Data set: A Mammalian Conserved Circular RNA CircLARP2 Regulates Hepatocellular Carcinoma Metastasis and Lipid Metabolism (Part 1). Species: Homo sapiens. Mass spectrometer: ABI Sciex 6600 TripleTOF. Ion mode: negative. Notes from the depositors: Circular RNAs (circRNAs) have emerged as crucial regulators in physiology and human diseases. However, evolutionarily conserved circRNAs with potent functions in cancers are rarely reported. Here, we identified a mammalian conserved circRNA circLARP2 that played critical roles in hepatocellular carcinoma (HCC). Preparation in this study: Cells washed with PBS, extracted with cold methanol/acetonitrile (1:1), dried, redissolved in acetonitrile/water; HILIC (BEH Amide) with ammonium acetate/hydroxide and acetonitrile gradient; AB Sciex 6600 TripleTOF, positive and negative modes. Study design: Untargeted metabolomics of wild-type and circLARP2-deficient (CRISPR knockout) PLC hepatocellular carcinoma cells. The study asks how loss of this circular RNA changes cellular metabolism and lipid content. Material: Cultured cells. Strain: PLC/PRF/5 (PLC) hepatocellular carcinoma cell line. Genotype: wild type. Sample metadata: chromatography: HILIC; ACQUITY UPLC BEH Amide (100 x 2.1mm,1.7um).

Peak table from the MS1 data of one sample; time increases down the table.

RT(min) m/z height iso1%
13.98 671.596 1.0e5 -
13.98 1330.790 9.8e4 -
13.98 728.564 9.6e4 -
14.00 654.607 8.7e5 49
14.00 624.596 1.8e5 -
14.00 802.562 1.0e5 -
14.00 1261.603 9.7e4 52
14.02 248.961 8.5e5 -
14.02 446.908 1.7e5 -
14.02 952.745 1.4e5 -
14.02 1057.748 1.2e5 -
14.02 790.601 1.1e5 -
14.02 742.543 1.1e5 -
14.02 306.920 1.0e5 -
14.02 872.567 9.7e4 -
14.03 894.625 4.6e5 56
14.03 378.920 4.3e5 -
14.03 844.690 3.7e5 -
14.03 1507.319 2.8e5 102
14.03 384.937 2.7e5 -
14.03 452.925 1.7e5 -
14.03 1575.307 1.3e5 113
14.03 372.903 1.3e5 -
14.03 238.932 1.2e5 -
14.03 218.983 1.2e5 -
14.03 988.760 1.2e5 -
14.03 1168.736 1.0e5 -
14.03 910.696 9.5e4 -
14.03 1046.776 9.3e4 105
14.05 242.944 1.1e6 6
14.05 316.949 6.5e5 -
14.05 1100.747 4.9e5 56
14.05 226.966 2.1e5 -
14.05 962.613 1.3e5 74
14.05 514.895 1.3e5 -
14.05 440.890 1.3e5 -
14.05 781.510 1.2e5 -
14.05 750.581 1.2e5 -
14.07 692.958 6.4e5 50
14.07 986.754 6.2e5 -
14.07 310.932 5.8e5 -
14.07 1330.218 5.4e5 91
14.07 791.540 5.4e5 51
14.07 771.645 4.6e5 51
14.07 304.915 4.3e5 -
14.07 390.376 3.7e5 27
14.07 828.599 2.5e5 -
14.07 1408.235 2.1e5 109
14.07 822.580 2.0e5 -
14.07 762.583 1.5e5 -
14.07 1156.736 1.4e5 87
14.07 1474.259 1.4e5 -
14.07 362.942 1.1e5 -
14.07 332.923 9.5e4 -
14.07 508.878 9.5e4 -
14.09 836.702 8.7e5 59
14.09 806.600 8.3e5 61
14.09 974.755 7.2e5 54
14.09 950.696 6.6e5 52
14.09 1088.748 6.4e5 54
14.09 774.531 6.1e5 54
14.09 731.633 4.7e5 45
14.09 984.748 3.9e5 81
14.09 876.649 3.6e5 74
14.09 1018.683 2.2e5 -
14.09 832.611 1.7e5 60
14.09 734.633 1.6e5 -
14.09 728.540 1.6e5 -
14.09 722.634 1.4e5 -
14.09 726.543 1.4e5 69
14.09 294.954 1.3e5 -
14.09 278.916 1.1e5 -
14.09 724.648 1.1e5 -
14.09 953.746 1.0e5 -
14.09 940.803 1.0e5 -
14.10 1411.911 5.4e5 79
14.10 868.608 3.1e5 58
14.10 693.289 2.7e5 -
14.10 1479.897 2.1e5 73
14.10 796.628 1.2e5 -
14.10 754.658 1.2e5 -
14.12 1314.230 6.3e5 100
14.12 1304.202 2.3e5 -
14.12 1306.206 1.4e5 -
14.14 650.611 9.0e5 42
14.14 1504.316 5.2e5 88
14.14 770.612 2.9e5 42
14.14 364.360 1.7e5 -
14.15 680.623 9.6e5 46
14.15 918.623 4.0e5 55
14.15 1010.763 2.1e5 65
14.17 780.585 7.1e5 70
14.17 986.652 6.8e5 64
14.17 1478.299 6.7e5 114
14.17 748.513 5.4e5 45
14.17 857.152 5.1e5 -
14.17 705.618 3.7e5 -
14.17 878.669 3.4e5 49
14.17 666.926 3.0e5 -
14.17 1288.218 2.9e5 113
14.17 696.616 2.5e5 54
14.17 908.657 2.1e5 -
14.17 1662.338 2.0e5 79
14.17 1727.347 1.7e5 -
14.17 245.984 1.2e5 -
14.17 1024.602 1.2e5 -
14.17 220.147 1.2e5 -
14.17 217.782 1.2e5 -
14.19 1736.373 1.2e6 104
14.19 1622.379 8.6e5 100
14.19 895.702 5.0e5 61
14.19 1008.637 3.4e5 44
14.19 711.638 3.3e5 -
14.19 857.222 2.6e5 -
14.19 1658.356 2.3e5 136
14.19 672.633 1.9e5 56
14.19 853.647 1.3e5 -
14.19 221.155 1.2e5 -
14.20 663.538 8.9e5 52
14.20 940.651 5.6e5 48
14.20 970.671 5.5e5 61
14.20 955.608 3.9e5 63
14.20 1054.639 2.6e5 73
14.20 1685.400 2.6e5 81
14.20 938.601 2.2e5 88
14.20 255.234 1.3e5 -
14.22 886.705 2.8e5 -
14.22 728.644 2.2e5 -
14.22 1076.621 2.1e5 89
14.22 407.297 1.7e5 -
14.22 735.633 1.5e5 -
14.22 392.391 1.4e5 -
14.22 1753.364 1.4e5 94
14.22 946.659 1.0e5 -
14.24 914.648 4.0e5 57
14.24 1060.656 4.0e5 47
14.24 978.756 1.8e5 -
14.24 708.612 1.7e5 -
14.24 1128.644 1.5e5 -
14.24 1019.753 1.4e5 -
14.24 982.637 1.4e5 72
14.24 654.605 1.3e5 -
14.25 736.649 6.6e5 64
14.25 801.688 6.3e5 53
14.25 806.600 6.1e5 63
14.25 898.695 5.7e5 46
14.25 928.700 4.4e5 -
14.25 1168.735 1.5e5 54
14.27 695.632 1.1e6 -
14.27 774.530 5.5e5 52
14.27 698.633 5.0e5 41
14.27 997.686 4.6e5 45
14.27 686.598 3.1e5 -
14.27 1340.246 2.8e5 97
14.27 1101.753 2.2e5 -
14.27 1330.218 2.2e5 94
14.27 851.682 1.2e5 -
14.27 726.545 1.0e5 58
14.29 791.540 2.5e5 52
14.29 1065.674 2.0e5 52
14.29 996.677 1.3e5 -
14.29 828.597 1.1e5 -
14.29 983.734 1.1e5 -
14.29 692.301 1.1e5 -
14.31 1127.645 9.7e4 -
14.32 872.680 8.9e5 -
14.32 1249.857 2.9e5 72
14.32 902.689 2.9e5 68
14.32 1203.853 1.3e5 70
14.32 1063.660 1.2e5 59
14.32 966.679 9.6e4 -
14.34 894.624 1.3e5 54
14.36 941.701 1.1e6 57
14.36 1009.689 5.0e5 57
14.36 1077.677 2.5e5 53
14.36 1003.671 1.6e5 46
14.36 230.957 1.1e5 -
14.36 1071.660 1.0e5 68
14.38 960.748 4.4e5 75
14.38 1145.663 1.2e5 62
14.38 931.668 1.1e5 -
14.38 1028.732 9.7e4 -
14.40 986.760 6.3e5 71
14.40 660.633 1.4e5 -
14.40 1054.750 1.3e5 71
14.41 1276.819 7.3e5 70
14.41 1162.825 3.4e5 75
14.41 1012.779 3.1e5 64
14.41 1198.803 2.8e5 68
14.41 1344.807 2.7e5 81
14.43 648.633 1.0e6 45
14.43 711.629 9.4e5 46
14.43 762.626 6.8e5 55
14.43 776.547 3.7e5 51
14.43 808.619 2.5e5 65
14.43 738.665 2.1e5 -
14.43 884.723 1.4e5 -
14.43 1044.771 1.1e5 66
14.43 1412.795 1.1e5 80
14.43 1266.790 1.1e5 69
